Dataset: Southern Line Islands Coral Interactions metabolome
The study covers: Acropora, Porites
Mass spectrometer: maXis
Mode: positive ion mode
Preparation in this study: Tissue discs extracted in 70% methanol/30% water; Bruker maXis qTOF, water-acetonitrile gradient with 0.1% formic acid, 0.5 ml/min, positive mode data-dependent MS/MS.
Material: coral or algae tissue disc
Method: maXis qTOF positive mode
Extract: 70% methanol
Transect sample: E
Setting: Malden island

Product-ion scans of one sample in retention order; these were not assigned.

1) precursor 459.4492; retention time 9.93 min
109.1102, int 11 | 143.0816, int 5 | 179.0818, int 5 | 193.0933, int 9 | 233.0869, int 5 | 236.1509, int 5 | 283.2848, int 5 | 286.1867, int 6 | 286.9077, int 5 | 305.1486, int 5 | 327.1478, int 5 | 345.2068, int 5 | 359.3093, int 5 | 400.2437, int 5 | 402.1818, int 5 | 403.3108, int 7 | 420.1656, int 5 | 428.2086, int 5 | 457.2806, int 6 | 457.3630, int 10 | 457.4355, int 8 | 459.4494, int 100

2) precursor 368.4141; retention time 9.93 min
97.0701, int 21 | 112.1263, int 24 | 121.0722, int 25 | 129.1189, int 21 | 137.1051, int 20 | 138.0717, int 19 | 139.1167, int 35 | 144.1463, int 24 | 149.1565, int 21 | 154.1716, int 19 | 158.1563, int 43 | 158.1737, int 26 | 172.1776, int 26 | 172.2077, int 20 | 237.1369, int 24 | 240.2767, int 25 | 259.2959, int 21 | 280.3228, int 20 | 282.0533, int 20 | 312.3321, int 20 | 366.3612, int 21 | 368.4174, int 100

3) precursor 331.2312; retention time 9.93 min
77.9536, int 23 | 109.0682, int 22 | 115.0837, int 20 | 121.0371, int 18 | 122.1147, int 25 | 123.1264, int 24 | 143.0745, int 21 | 145.1054, int 18 | 151.1198, int 27 | 169.0953, int 23 | 184.1379, int 25 | 185.2226, int 20 | 203.0476, int 25 | 233.1294, int 29 | 249.2477, int 23 | 268.2957, int 20 | 273.1986, int 21 | 276.1609, int 23 | 288.2173, int 21 | 326.6800, int 20 | 329.2163, int 31 | 331.2283, int 100

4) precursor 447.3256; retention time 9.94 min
125.0999, int 9 | 141.1336, int 9 | 151.1614, int 11 | 165.0561, int 11 | 165.0842, int 11 | 237.1399, int 11 | 276.1477, int 10 | 279.1725, int 10 | 295.1691, int 10 | 305.1208, int 10 | 313.7055, int 11 | 317.2089, int 10 | 333.1986, int 11 | 343.1728, int 10 | 361.3079, int 13 | 385.3335, int 9 | 399.2891, int 13 | 400.2601, int 13 | 445.3018, int 28 | 445.3973, int 20 | 445.4386, int 22 | 447.3242, int 100

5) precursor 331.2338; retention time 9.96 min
129.1008, int 9 | 149.0253, int 10 | 157.1117, int 8 | 167.0258, int 7 | 189.0236, int 7 | 193.1452, int 7 | 213.0551, int 6 | 263.1451, int 7 | 277.2072, int 7 | 289.1507, int 3 | 316.1569, int 5 | 329.1670, int 7 | 329.2501, int 10 | 331.2314, int 100

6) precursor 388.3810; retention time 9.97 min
110.8758, int 64 | 120.0123, int 53 | 132.9948, int 72 | 151.1565, int 55 | 167.0439, int 61 | 193.0981, int 64 | 234.1304, int 62 | 235.1433, int 66 | 237.1583, int 59 | 249.1252, int 70 | 255.1746, int 75 | 272.2191, int 61 | 285.9813, int 100 | 293.1141, int 67 | 331.1562, int 56 | 332.1901, int 78 | 343.2871, int 62 | 345.8624, int 55 | 349.7936, int 69 | 356.2446, int 56 | 370.2652, int 62 | 373.2242, int 66

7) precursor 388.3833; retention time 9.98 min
123.0482, int 100 | 132.1057, int 57 | 133.1785, int 44 | 149.0380, int 50 | 149.1128, int 51 | 193.0041, int 54 | 203.1781, int 53 | 208.9064, int 47 | 247.1562, int 68 | 249.1252, int 50 | 263.1046, int 49 | 267.1917, int 53 | 277.2005, int 49 | 284.2270, int 48 | 291.1919, int 46 | 319.2043, int 50 | 323.1818, int 47 | 331.2250, int 46 | 343.2466, int 46 | 345.1594, int 56 | 351.3924, int 48 | 386.4126, int 50

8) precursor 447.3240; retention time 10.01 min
158.9730, int 9 | 191.1971, int 9 | 195.1142, int 9 | 208.1476, int 9 | 221.1877, int 9 | 233.0869, int 9 | 242.9374, int 9 | 263.1402, int 17 | 277.1972, int 9 | 299.7486, int 11 | 311.0986, int 10 | 313.2156, int 10 | 349.2131, int 14 | 379.2336, int 9 | 391.2205, int 10 | 399.2652, int 10 | 444.4940, int 9 | 445.2821, int 21 | 445.3065, int 14 | 445.3638, int 17 | 445.3996, int 38 | 447.3202, int 100

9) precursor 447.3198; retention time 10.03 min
149.0326, int 11 | 219.1558, int 9 | 223.1042, int 15 | 237.1215, int 11 | 251.1505, int 10 | 265.1134, int 8 | 277.2469, int 9 | 320.2115, int 8 | 335.2509, int 8 | 337.1999, int 9 | 354.2526, int 10 | 358.2988, int 9 | 391.2492, int 10 | 399.2631, int 12 | 404.3335, int 9 | 431.3280, int 9 | 444.4353, int 8 | 444.4899, int 9 | 445.2681, int 20 | 445.3127, int 27 | 445.3914, int 28 | 447.3214, int 100

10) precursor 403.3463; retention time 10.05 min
109.1063, int 73 | 123.0543, int 38 | 137.1456, int 37 | 150.1043, int 41 | 184.9021, int 37 | 191.0928, int 100 | 247.1202, int 46 | 248.1946, int 38 | 249.1268, int 43 | 273.1865, int 38 | 292.1830, int 38 | 292.9967, int 40 | 307.1845, int 45 | 308.2704, int 43 | 329.2811, int 40 | 331.2391, int 61 | 340.3857, int 65 | 341.2014, int 43 | 385.3359, int 41 | 401.2947, int 54 | 401.3387, int 85 | 403.3439, int 62

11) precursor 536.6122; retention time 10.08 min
113.1469, int 20 | 122.1031, int 15 | 179.1853, int 15 | 183.1180, int 16 | 235.1487, int 23 | 240.2921, int 26 | 254.3048, int 24 | 256.2838, int 15 | 282.3353, int 45 | 298.3308, int 16 | 310.2010, int 16 | 310.3658, int 16 | 349.2324, int 16 | 388.2705, int 16 | 403.3454, int 16 | 423.3132, int 26 | 431.3749, int 15 | 479.5857, int 17 | 492.5877, int 100 | 493.5968, int 78 | 533.3326, int 18 | 533.5034, int 21

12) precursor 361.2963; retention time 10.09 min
90.9845, int 42 | 91.0624, int 42 | 95.0211, int 54 | 105.9799, int 46 | 123.1236, int 44 | 158.9763, int 100 | 161.1158, int 50 | 165.1093, int 42 | 192.2000, int 42 | 195.1055, int 45 | 202.1209, int 44 | 217.2064, int 37 | 222.2160, int 44 | 235.1443, int 88 | 262.1661, int 45 | 276.2207, int 46 | 303.2050, int 50 | 313.2161, int 60 | 317.2342, int 48 | 326.1950, int 45 | 359.2874, int 39 | 361.2939, int 76

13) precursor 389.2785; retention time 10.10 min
95.0988, int 13 | 175.1268, int 8 | 184.9192, int 8 | 195.0890, int 8 | 209.1251, int 9 | 221.0990, int 9 | 261.1682, int 12 | 263.1890, int 9 | 275.1501, int 10 | 277.1546, int 9 | 291.1415, int 8 | 303.2468, int 8 | 319.1767, int 9 | 321.2318, int 9 | 327.0083, int 11 | 331.2549, int 9 | 341.2108, int 8 | 369.8337, int 8 | 387.2086, int 10 | 387.2651, int 23 | 387.2928, int 9 | 389.2825, int 100

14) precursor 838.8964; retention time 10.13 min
117.1028, int 17 | 123.0554, int 16 | 185.1360, int 20 | 226.9671, int 93 | 241.1636, int 16 | 279.1900, int 16 | 305.1949, int 16 | 356.3289, int 18 | 361.1924, int 16 | 362.9572, int 55 | 363.2774, int 19 | 430.9494, int 100 | 433.3295, int 20 | 469.3757, int 18 | 473.3088, int 19 | 480.5463, int 21 | 480.5847, int 20 | 498.9370, int 50 | 534.9493, int 16 | 679.5493, int 16 | 799.3842, int 17 | 801.6650, int 16

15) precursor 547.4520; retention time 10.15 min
82.9652, int 21 | 129.0860, int 20 | 207.1526, int 19 | 216.9433, int 26 | 257.0688, int 20 | 305.1580, int 21 | 319.3207, int 26 | 333.1976, int 20 | 444.5018, int 20 | 459.4456, int 23 | 478.3288, int 24 | 487.4261, int 100 | 488.4333, int 44 | 499.4909, int 22 | 513.8563, int 20 | 527.4786, int 30 | 544.4330, int 20 | 544.4799, int 25 | 545.4029, int 29 | 545.4982, int 99 | 545.5504, int 23 | 547.4450, int 60

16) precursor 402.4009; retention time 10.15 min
105.0772, int 10 | 107.0908, int 8 | 119.0948, int 9 | 125.1032, int 9 | 130.0013, int 8 | 132.0941, int 10 | 133.0992, int 11 | 150.1016, int 100 | 151.1048, int 19 | 195.1074, int 8 | 198.0768, int 9 | 287.1663, int 11 | 289.2309, int 9 | 298.7834, int 11 | 313.1864, int 10 | 317.1972, int 8 | 321.2264, int 8 | 331.2530, int 10 | 344.1275, int 9 | 399.2803, int 12 | 399.3559, int 9 | 402.4010, int 39

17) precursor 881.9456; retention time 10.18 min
111.1232, int 13 | 226.9641, int 25 | 297.0152, int 13 | 300.9125, int 13 | 309.1877, int 14 | 345.2186, int 14 | 355.2235, int 15 | 373.2586, int 13 | 375.2726, int 13 | 402.4000, int 100 | 402.4473, int 13 | 403.3525, int 23 | 403.4032, int 24 | 403.4642, int 21 | 467.5684, int 14 | 480.5844, int 31 | 481.5881, int 19 | 494.6006, int 68 | 494.6513, int 13 | 495.6033, int 57 | 745.7435, int 15 | 879.8329, int 15

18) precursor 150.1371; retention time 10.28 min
105.0687, int 36 | 106.0749, int 37 | 108.0789, int 29 | 118.0579, int 27 | 119.0852, int 27 | 120.0886, int 28 | 121.0821, int 54 | 123.0756, int 32 | 132.0903, int 55 | 133.0901, int 28 | 133.0937, int 64 | 134.1058, int 66 | 134.1312, int 29 | 135.1134, int 100 | 136.1140, int 28

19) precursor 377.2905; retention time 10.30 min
105.0421, int 36 | 109.1056, int 26 | 190.1198, int 29 | 191.1613, int 25 | 195.1114, int 24 | 197.1686, int 27 | 203.1128, int 33 | 214.1664, int 27 | 237.1342, int 27 | 247.1530, int 27 | 249.1252, int 29 | 257.3093, int 24 | 262.1563, int 29 | 293.1345, int 25 | 309.1182, int 24 | 317.1912, int 24 | 318.2378, int 24 | 359.2833, int 25 | 361.2928, int 33 | 375.1942, int 26 | 375.2696, int 100 | 375.3200, int 39

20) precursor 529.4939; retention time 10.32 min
108.0561, int 6 | 122.0707, int 7 | 158.9765, int 7 | 177.0976, int 8 | 235.1487, int 7 | 245.1295, int 7 | 254.2922, int 7 | 267.1331, int 7 | 313.8818, int 8 | 431.3281, int 7 | 449.0757, int 7 | 469.3330, int 13 | 469.4216, int 10 | 483.2874, int 9 | 487.2379, int 8 | 515.8936, int 7 | 524.4052, int 7 | 526.3836, int 11 | 527.3773, int 7 | 527.4783, int 53 | 527.8555, int 7 | 529.4959, int 100

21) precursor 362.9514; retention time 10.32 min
119.1004, int 13 | 123.0489, int 12 | 137.0654, int 12 | 137.1377, int 11 | 150.0768, int 14 | 158.9738, int 47 | 173.0052, int 11 | 226.9644, int 27 | 233.2054, int 15 | 235.1548, int 20 | 249.1252, int 12 | 251.1021, int 11 | 299.2043, int 15 | 301.1681, int 13 | 305.2353, int 11 | 332.6792, int 14 | 347.1814, int 14 | 360.2436, int 18 | 361.1741, int 19 | 361.2205, int 30 | 361.2596, int 55 | 361.2958, int 100

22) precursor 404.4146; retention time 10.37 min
113.0745, int 67 | 122.1058, int 43 | 148.1180, int 51 | 161.1089, int 46 | 165.9423, int 44 | 179.1168, int 51 | 195.1509, int 48 | 225.2209, int 56 | 233.1365, int 44 | 249.2035, int 49 | 264.1867, int 51 | 265.2055, int 52 | 271.1837, int 45 | 278.2070, int 59 | 313.2201, int 47 | 314.3105, int 44 | 335.2420, int 49 | 343.2229, int 44 | 345.2689, int 47 | 347.2356, int 52 | 356.3371, int 49 | 402.4521, int 100

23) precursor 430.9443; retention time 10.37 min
90.9829, int 25 | 123.0461, int 27 | 123.0910, int 27 | 139.9326, int 27 | 158.9774, int 100 | 159.9765, int 25 | 177.1324, int 27 | 182.0672, int 29 | 221.1353, int 28 | 226.9651, int 48 | 261.1337, int 24 | 269.1552, int 31 | 309.1655, int 24 | 317.1966, int 25 | 318.2290, int 27 | 335.2056, int 25 | 336.2596, int 28 | 345.3079, int 49 | 373.2593, int 26 | 375.2355, int 25 | 429.3069, int 45 | 429.3562, int 50

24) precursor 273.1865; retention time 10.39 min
93.0468, int 49 | 111.0936, int 86 | 122.1081, int 73 | 136.1235, int 76 | 147.1268, int 39 | 151.0910, int 74 | 155.1053, int 100 | 162.1393, int 39 | 163.1343, int 84 | 167.9386, int 57 | 185.1425, int 73 | 214.1478, int 71 | 230.2081, int 78

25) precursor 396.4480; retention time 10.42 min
123.1333, int 57 | 137.1127, int 43 | 151.1623, int 44 | 165.1033, int 43 | 170.1699, int 63 | 172.1846, int 66 | 176.1600, int 49 | 179.0887, int 41 | 180.0115, int 41 | 185.1219, int 44 | 189.0034, int 42 | 190.9981, int 55 | 194.1081, int 57 | 196.1323, int 42 | 200.2345, int 49 | 247.1594, int 47 | 253.1661, int 50 | 284.3253, int 100 | 286.3549, int 51 | 290.8363, int 45 | 329.2663, int 41 | 360.9322, int 45

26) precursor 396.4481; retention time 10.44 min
95.0926, int 73 | 101.0720, int 51 | 123.0515, int 57 | 163.1022, int 48 | 171.1011, int 46 | 172.1859, int 47 | 173.1512, int 52 | 181.0042, int 57 | 192.1944, int 46 | 200.2216, int 57 | 217.0600, int 50 | 217.2155, int 54 | 224.1254, int 51 | 255.1533, int 84 | 256.2943, int 79 | 284.3220, int 100 | 285.3258, int 46 | 295.1813, int 57 | 357.1917, int 61 | 363.3650, int 53 | 394.3175, int 57 | 394.3878, int 47

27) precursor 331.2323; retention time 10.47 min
91.0667, int 70 | 123.0627, int 46 | 123.0958, int 54 | 124.8622, int 20 | 130.0847, int 52 | 137.1150, int 57 | 171.1242, int 45 | 177.1442, int 51 | 202.1827, int 48 | 205.1084, int 43 | 205.1426, int 51 | 237.2073, int 38 | 240.2890, int 39 | 273.1795, int 51 | 273.2013, int 78 | 275.1834, int 34 | 276.1914, int 16 | 277.1979, int 22 | 287.1717, int 28 | 315.1505, int 54 | 318.1867, int 34 | 329.2115, int 100

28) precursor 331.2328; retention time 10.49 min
95.0953, int 48 | 107.0898, int 52 | 125.1132, int 100 | 133.0935, int 71 | 151.1224, int 60 | 152.1003, int 76 | 159.9715, int 63 | 190.0846, int 67 | 204.1957, int 71 | 219.0829, int 65 | 232.1498, int 52 | 233.1638, int 51 | 241.9126, int 46 | 246.2506, int 56 | 259.1657, int 59 | 259.9546, int 60 | 274.2010, int 54 | 275.1742, int 73 | 283.1724, int 68 | 283.2293, int 56 | 289.1320, int 59 | 329.1799, int 73

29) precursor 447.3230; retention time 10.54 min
106.9609, int 6 | 122.0443, int 5 | 123.0513, int 6 | 128.9606, int 5 | 135.1265, int 9 | 158.9708, int 6 | 171.0733, int 5 | 205.0948, int 5 | 214.9507, int 6 | 218.1198, int 6 | 234.1273, int 5 | 235.1499, int 9 | 243.0491, int 6 | 249.1283, int 5 | 320.1402, int 5 | 373.2995, int 5 | 431.3570, int 5 | 445.2881, int 15 | 445.3132, int 11 | 445.3631, int 10 | 445.3934, int 20 | 447.3239, int 100

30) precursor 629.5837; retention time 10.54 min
157.1491, int 14 | 165.0919, int 11 | 193.0649, int 10 | 194.1090, int 13 | 215.1404, int 11 | 226.9673, int 36 | 235.1468, int 16 | 274.2457, int 11 | 347.7899, int 11 | 364.0295, int 12 | 391.2716, int 10 | 417.3868, int 11 | 420.9154, int 16 | 487.4444, int 12 | 494.5975, int 15 | 543.3896, int 11 | 559.4302, int 13 | 561.4737, int 12 | 626.9406, int 17 | 627.4655, int 11 | 627.5692, int 73 | 629.5909, int 100

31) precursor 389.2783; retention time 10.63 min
165.0637, int 8 | 191.0815, int 8 | 207.1465, int 8 | 211.8540, int 9 | 221.1315, int 10 | 231.8608, int 9 | 233.1659, int 9 | 245.7531, int 9 | 277.1665, int 11 | 313.2226, int 9 | 317.2195, int 9 | 320.1402, int 9 | 326.2483, int 9 | 333.1549, int 8 | 333.1840, int 19 | 333.2239, int 13 | 344.1727, int 8 | 372.2517, int 8 | 374.2629, int 9 | 386.3639, int 9 | 387.2640, int 18 | 389.2786, int 100

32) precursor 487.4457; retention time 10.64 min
121.0765, int 16 | 136.0931, int 17 | 195.0752, int 19 | 226.9637, int 22 | 277.1629, int 16 | 277.1938, int 15 | 298.2204, int 18 | 301.2011, int 17 | 331.2141, int 16 | 335.2108, int 18 | 375.3535, int 16 | 428.3156, int 22 | 429.4102, int 16 | 430.3150, int 16 | 443.3816, int 15 | 463.4671, int 16 | 485.2728, int 24 | 485.3537, int 24 | 485.3892, int 16 | 485.4018, int 36 | 485.4205, int 50 | 487.4422, int 100

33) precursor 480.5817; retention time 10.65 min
106.9726, int 4 | 135.0664, int 5 | 154.1790, int 6 | 170.1348, int 4 | 181.1011, int 5 | 197.0909, int 4 | 228.2495, int 7 | 230.2603, int 4 | 251.1620, int 4 | 254.3037, int 6 | 256.2802, int 7 | 269.0853, int 6 | 282.3341, int 5 | 293.1890, int 4 | 425.2070, int 4 | 436.7936, int 4 | 437.5163, int 5 | 450.2828, int 4 | 464.5472, int 4 | 477.3543, int 7 | 478.3461, int 7 | 480.5820, int 100

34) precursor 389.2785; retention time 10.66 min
111.0834, int 5 | 121.1094, int 6 | 149.0301, int 15 | 151.0513, int 5 | 159.1139, int 5 | 161.0985, int 5 | 176.1136, int 5 | 193.1009, int 6 | 223.1101, int 7 | 228.0246, int 6 | 261.1967, int 5 | 288.1733, int 5 | 298.2823, int 5 | 317.2195, int 5 | 329.1850, int 5 | 333.2231, int 6 | 386.3578, int 6 | 387.2564, int 12 | 387.3057, int 8 | 387.3293, int 6 | 387.3600, int 6 | 389.2774, int 100

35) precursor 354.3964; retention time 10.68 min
78.9072, int 10 | 85.0975, int 9 | 98.1023, int 8 | 116.1121, int 10 | 121.1094, int 9 | 125.1266, int 9 | 133.0728, int 9 | 143.0935, int 9 | 150.0939, int 10 | 179.1217, int 9 | 191.1393, int 10 | 256.2822, int 11 | 263.1143, int 12 | 279.3155, int 10 | 284.3121, int 9 | 292.1776, int 12 | 298.3334, int 8 | 307.1755, int 8 | 313.3354, int 8 | 336.3839, int 21 | 352.2008, int 8 | 354.3960, int 100

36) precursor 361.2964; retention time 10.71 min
90.9815, int 100 | 98.0491, int 27 | 122.0773, int 26 | 123.1175, int 27 | 137.0142, int 26 | 139.0862, int 34 | 158.9748, int 48 | 159.0888, int 31 | 193.1064, int 37 | 203.1553, int 27 | 206.0994, int 26 | 207.0348, int 27 | 223.1160, int 39 | 233.1324, int 28 | 263.1853, int 27 | 292.1742, int 26 | 295.1246, int 25 | 301.1846, int 29 | 304.2174, int 33 | 305.1750, int 27 | 359.2262, int 34 | 361.2999, int 97

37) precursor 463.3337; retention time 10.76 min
123.0910, int 11 | 179.1191, int 11 | 193.0988, int 16 | 199.1102, int 11 | 215.1375, int 11 | 235.1470, int 16 | 277.1587, int 15 | 321.1810, int 11 | 333.2042, int 13 | 337.1852, int 23 | 363.1906, int 11 | 363.2347, int 11 | 364.3447, int 11 | 389.2286, int 15 | 403.3167, int 21 | 403.3458, int 14 | 419.2357, int 13 | 443.3835, int 13 | 461.2969, int 24 | 461.3582, int 30 | 461.3921, int 14 | 463.3296, int 100

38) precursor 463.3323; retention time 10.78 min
123.0547, int 12 | 135.1296, int 13 | 193.0972, int 13 | 201.0896, int 15 | 251.1525, int 16 | 261.1678, int 17 | 291.1761, int 17 | 293.1553, int 12 | 305.1750, int 15 | 305.2598, int 13 | 373.3716, int 18 | 397.2552, int 13 | 403.3023, int 19 | 404.2412, int 13 | 417.2967, int 12 | 443.3445, int 15 | 460.3757, int 14 | 461.1774, int 19 | 461.2973, int 30 | 461.3305, int 26 | 461.3879, int 51 | 463.3346, int 100

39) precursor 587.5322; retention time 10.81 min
111.0141, int 26 | 123.1264, int 24 | 196.0968, int 24 | 226.9696, int 69 | 267.0972, int 25 | 268.1783, int 24 | 270.9954, int 31 | 319.2158, int 37 | 359.2779, int 32 | 371.3153, int 24 | 433.3269, int 24 | 448.4136, int 31 | 459.4564, int 26 | 471.4601, int 24 | 474.3435, int 44 | 501.5027, int 37 | 527.4824, int 35 | 529.4126, int 25 | 584.9312, int 34 | 585.3928, int 32 | 585.4926, int 100 | 585.5416, int 85

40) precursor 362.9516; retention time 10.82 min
111.0099, int 15 | 123.0490, int 30 | 153.1772, int 15 | 158.9749, int 37 | 165.0650, int 16 | 181.1440, int 15 | 190.0786, int 14 | 205.1033, int 18 | 226.9626, int 27 | 235.1616, int 16 | 237.0939, int 14 | 249.1629, int 17 | 251.1083, int 14 | 251.1809, int 14 | 253.1152, int 15 | 293.1937, int 20 | 303.2159, int 29 | 353.6683, int 17 | 356.2258, int 15 | 361.1914, int 25 | 361.2568, int 100 | 361.2970, int 96

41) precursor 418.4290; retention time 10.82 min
118.0751, int 70 | 119.9273, int 62 | 127.0465, int 57 | 137.1493, int 62 | 165.0676, int 62 | 171.0733, int 57 | 216.9410, int 63 | 235.1395, int 61 | 237.1184, int 74 | 239.1395, int 58 | 251.1115, int 63 | 261.0938, int 70 | 278.1457, int 61 | 290.1635, int 59 | 291.1375, int 59 | 293.1537, int 62 | 294.0417, int 59 | 347.2704, int 61 | 359.2723, int 66 | 360.2304, int 64 | 374.1898, int 58 | 401.3293, int 100

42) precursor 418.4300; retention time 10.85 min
115.0818, int 49 | 123.0910, int 52 | 134.1035, int 50 | 194.0979, int 51 | 197.0959, int 67 | 219.1587, int 67 | 223.1428, int 63 | 245.3040, int 51 | 303.1941, int 59 | 305.1520, int 63 | 305.1833, int 68 | 319.2406, int 52 | 331.3141, int 51 | 337.0755, int 50 | 347.3334, int 65 | 359.2197, int 55 | 359.2766, int 100 | 359.3092, int 52 | 360.2077, int 57 | 361.2714, int 81 | 377.2454, int 51 | 379.1692, int 50

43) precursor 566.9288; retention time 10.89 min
123.1232, int 15 | 124.0934, int 14 | 130.1651, int 8 | 133.1142, int 9 | 158.9742, int 16 | 203.1127, int 9 | 226.9668, int 100 | 237.1245, int 8 | 275.1991, int 10 | 279.1358, int 8 | 282.3303, int 16 | 284.3533, int 10 | 285.3118, int 8 | 321.2523, int 8 | 510.5912, int 10 | 518.3649, int 9 | 520.6105, int 11 | 531.5521, int 9 | 532.3845, int 8 | 564.4198, int 16 | 565.3525, int 11 | 565.3954, int 10

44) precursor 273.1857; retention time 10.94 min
106.0666, int 43 | 106.9149, int 100 | 119.0939, int 82 | 121.1050, int 90 | 122.0641, int 55 | 147.1215, int 82 | 160.0921, int 73 | 169.9764, int 47 | 177.1400, int 69 | 179.1590, int 57 | 184.1177, int 88 | 198.1060, int 65 | 199.1439, int 98 | 201.1601, int 92 | 213.1800, int 57 | 271.1625, int 76

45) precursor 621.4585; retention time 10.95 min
125.1474, int 16 | 158.9739, int 18 | 181.0974, int 15 | 212.1338, int 16 | 226.9690, int 32 | 237.1226, int 23 | 256.2936, int 16 | 265.1393, int 20 | 277.1573, int 15 | 520.6161, int 18 | 521.2614, int 53 | 523.2566, int 18 | 524.2533, int 15 | 583.9381, int 17 | 596.7732, int 15 | 606.6991, int 19 | 618.4570, int 24 | 618.5200, int 14 | 618.5621, int 15 | 619.4389, int 38 | 619.5266, int 16 | 621.4607, int 100

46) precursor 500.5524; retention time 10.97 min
107.9734, int 9 | 110.1079, int 9 | 139.0885, int 10 | 158.9757, int 97 | 175.1349, int 9 | 192.0871, int 9 | 226.9665, int 49 | 238.2507, int 11 | 264.1452, int 11 | 301.1251, int 10 | 329.2247, int 10 | 331.1996, int 12 | 373.6547, int 9 | 375.2743, int 12 | 443.3365, int 11 | 463.3856, int 11 | 475.9379, int 10 | 485.4337, int 16 | 497.8683, int 9 | 498.5352, int 10 | 498.5926, int 22 | 500.5494, int 100

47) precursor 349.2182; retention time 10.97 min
90.9815, int 41 | 107.0961, int 52 | 123.0469, int 44 | 123.0888, int 49 | 137.0701, int 36 | 148.1227, int 43 | 171.1175, int 49 | 191.1200, int 48 | 206.1451, int 45 | 213.0318, int 55 | 225.0975, int 53 | 235.1395, int 38 | 238.1801, int 54 | 263.1756, int 36 | 266.1807, int 48 | 290.1635, int 34 | 329.2319, int 37 | 331.2285, int 37 | 333.2094, int 56 | 347.1813, int 45 | 347.2309, int 52 | 347.2754, int 100

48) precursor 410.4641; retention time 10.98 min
123.1330, int 35 | 139.1214, int 37 | 158.1613, int 100 | 159.1688, int 38 | 178.1082, int 37 | 191.0375, int 36 | 195.8154, int 35 | 236.1478, int 36 | 291.2563, int 38 | 292.1844, int 39 | 301.1458, int 38 | 314.1603, int 37 | 321.0953, int 35 | 323.1280, int 37 | 325.2101, int 37 | 332.9733, int 38 | 343.1912, int 42 | 349.2087, int 36 | 350.3856, int 35 | 351.2021, int 41 | 369.3044, int 45 | 410.4672, int 58

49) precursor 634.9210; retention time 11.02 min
102.1391, int 6 | 158.9730, int 14 | 226.9048, int 4 | 226.9664, int 100 | 227.9720, int 9 | 229.1230, int 4 | 269.0918, int 4 | 294.9591, int 6 | 319.2505, int 5 | 332.9732, int 4 | 337.2582, int 5 | 362.9489, int 5 | 365.3065, int 6 | 378.2899, int 4 | 405.2652, int 5 | 510.3612, int 5 | 568.4582, int 4 | 569.3600, int 8 | 583.5870, int 4 | 631.5059, int 6 | 632.3433, int 7 | 632.5117, int 5

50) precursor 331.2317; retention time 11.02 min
121.1181, int 10 | 121.9740, int 11 | 123.0866, int 11 | 134.0482, int 8 | 148.1179, int 8 | 164.1648, int 9 | 171.8134, int 11 | 173.9254, int 5 | 197.8903, int 5 | 215.0995, int 9 | 226.1499, int 8 | 240.2834, int 12 | 252.7733, int 10 | 260.1266, int 11 | 281.1013, int 9 | 283.1909, int 14 | 288.1801, int 8 | 289.1777, int 6 | 304.2238, int 9 | 329.1850, int 13 | 329.2138, int 12 | 331.2296, int 100

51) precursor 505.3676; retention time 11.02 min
123.0506, int 7 | 123.1264, int 9 | 158.9733, int 9 | 165.1046, int 7 | 167.9093, int 8 | 187.0937, int 7 | 233.9293, int 8 | 237.1253, int 7 | 270.3364, int 9 | 281.1514, int 7 | 340.8610, int 7 | 347.3148, int 7 | 363.2432, int 12 | 437.2762, int 13 | 444.1373, int 8 | 444.3848, int 8 | 458.3222, int 7 | 463.3342, int 7 | 503.3243, int 24 | 503.3603, int 24 | 503.4377, int 14 | 505.3676, int 100

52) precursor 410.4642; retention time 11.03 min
109.0702, int 27 | 126.9523, int 20 | 157.0877, int 21 | 158.1648, int 75 | 162.0954, int 20 | 165.0612, int 25 | 165.1021, int 20 | 167.1210, int 26 | 177.1383, int 21 | 182.0855, int 20 | 205.1318, int 19 | 213.1569, int 22 | 276.1807, int 20 | 305.2006, int 24 | 310.1513, int 26 | 334.2784, int 24 | 343.2428, int 20 | 345.2222, int 25 | 408.2197, int 24 | 408.2789, int 38 | 408.4329, int 21 | 410.4645, int 100

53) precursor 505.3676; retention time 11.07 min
150.0743, int 11 | 193.1017, int 11 | 270.3409, int 11 | 275.1859, int 17 | 282.3474, int 11 | 295.1690, int 11 | 346.3770, int 12 | 349.2167, int 11 | 369.2011, int 16 | 371.1740, int 14 | 404.7485, int 11 | 437.2554, int 14 | 438.3132, int 11 | 464.7835, int 11 | 489.0760, int 11 | 503.2835, int 14 | 503.3207, int 29 | 503.3541, int 33 | 503.4103, int 33 | 503.4201, int 40 | 503.4887, int 15 | 505.3674, int 100

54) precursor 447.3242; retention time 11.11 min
107.9730, int 9 | 109.1097, int 11 | 122.1015, int 8 | 137.0980, int 10 | 139.0815, int 8 | 149.0714, int 10 | 177.1426, int 8 | 179.2016, int 8 | 219.0909, int 8 | 258.1113, int 8 | 323.1387, int 8 | 363.1679, int 8 | 377.1890, int 13 | 385.2606, int 8 | 389.2020, int 9 | 389.2937, int 9 | 391.2637, int 10 | 429.3295, int 8 | 445.2979, int 20 | 445.3593, int 17 | 445.3914, int 20 | 447.3242, int 100

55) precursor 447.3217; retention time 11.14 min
128.9624, int 14 | 152.0903, int 11 | 175.0428, int 11 | 181.0958, int 12 | 188.9934, int 15 | 235.1476, int 13 | 251.1146, int 11 | 261.1485, int 11 | 263.1498, int 13 | 291.2439, int 12 | 305.1972, int 18 | 306.2656, int 12 | 319.2078, int 21 | 349.2427, int 11 | 387.2801, int 17 | 389.2230, int 11 | 444.1499, int 12 | 445.2572, int 12 | 445.3015, int 21 | 445.3565, int 28 | 445.3981, int 30 | 447.3233, int 100

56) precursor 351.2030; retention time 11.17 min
121.0722, int 29 | 136.0861, int 29 | 173.0707, int 36 | 179.1510, int 30 | 185.1290, int 58 | 205.1004, int 25 | 215.0791, int 30 | 219.1469, int 69 | 223.1458, int 26 | 251.1020, int 27 | 251.1398, int 30 | 253.1912, int 35 | 275.1798, int 36 | 277.1541, int 27 | 279.1525, int 29 | 293.1570, int 32 | 303.2253, int 27 | 321.1988, int 41 | 349.2123, int 50 | 349.2169, int 100 | 349.3209, int 37 | 349.3878, int 30

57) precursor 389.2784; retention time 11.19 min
109.0723, int 8 | 161.1086, int 7 | 178.9969, int 6 | 188.0205, int 7 | 205.1033, int 7 | 219.1852, int 7 | 225.1752, int 7 | 232.1275, int 7 | 251.1392, int 7 | 261.1935, int 7 | 263.1369, int 7 | 277.0878, int 7 | 293.1515, int 6 | 303.2148, int 7 | 313.8958, int 6 | 329.1939, int 11 | 329.2391, int 7 | 331.2398, int 6 | 343.2096, int 7 | 373.2893, int 7 | 387.2701, int 15 | 389.2768, int 100

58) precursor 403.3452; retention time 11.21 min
108.0851, int 31 | 113.0693, int 31 | 151.1222, int 34 | 179.0764, int 29 | 205.1803, int 35 | 229.1682, int 29 | 233.1719, int 30 | 235.1517, int 30 | 249.2016, int 29 | 255.1693, int 29 | 288.1699, int 29 | 305.2771, int 33 | 313.2137, int 29 | 334.2711, int 30 | 347.2073, int 63 | 356.2708, int 30 | 361.2094, int 31 | 361.2927, int 30 | 400.8137, int 32 | 401.2779, int 31 | 401.3330, int 52 | 403.3409, int 100

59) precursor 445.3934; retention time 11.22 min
107.9754, int 57 | 145.0406, int 34 | 158.9758, int 30 | 174.0304, int 35 | 191.0430, int 33 | 209.1308, int 35 | 275.1826, int 35 | 289.1845, int 33 | 291.1735, int 40 | 305.1554, int 32 | 329.2463, int 37 | 345.2333, int 36 | 361.2945, int 49 | 375.3564, int 32 | 378.2296, int 32 | 379.2353, int 31 | 389.3447, int 66 | 443.2410, int 41 | 443.3043, int 46 | 443.3480, int 56 | 443.3763, int 74 | 445.3947, int 100

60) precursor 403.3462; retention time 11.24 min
105.0810, int 74 | 140.0933, int 74 | 151.0593, int 77 | 156.9328, int 77 | 162.0785, int 70 | 166.1071, int 71 | 188.9973, int 76 | 197.1475, int 91 | 217.0555, int 67 | 221.1360, int 76 | 229.1368, int 65 | 261.1636, int 64 | 263.2231, int 74 | 268.3241, int 82 | 271.1780, int 65 | 277.1982, int 65 | 291.2454, int 68 | 335.2141, int 68 | 336.1768, int 67 | 343.2249, int 70 | 345.1942, int 65 | 401.3158, int 100
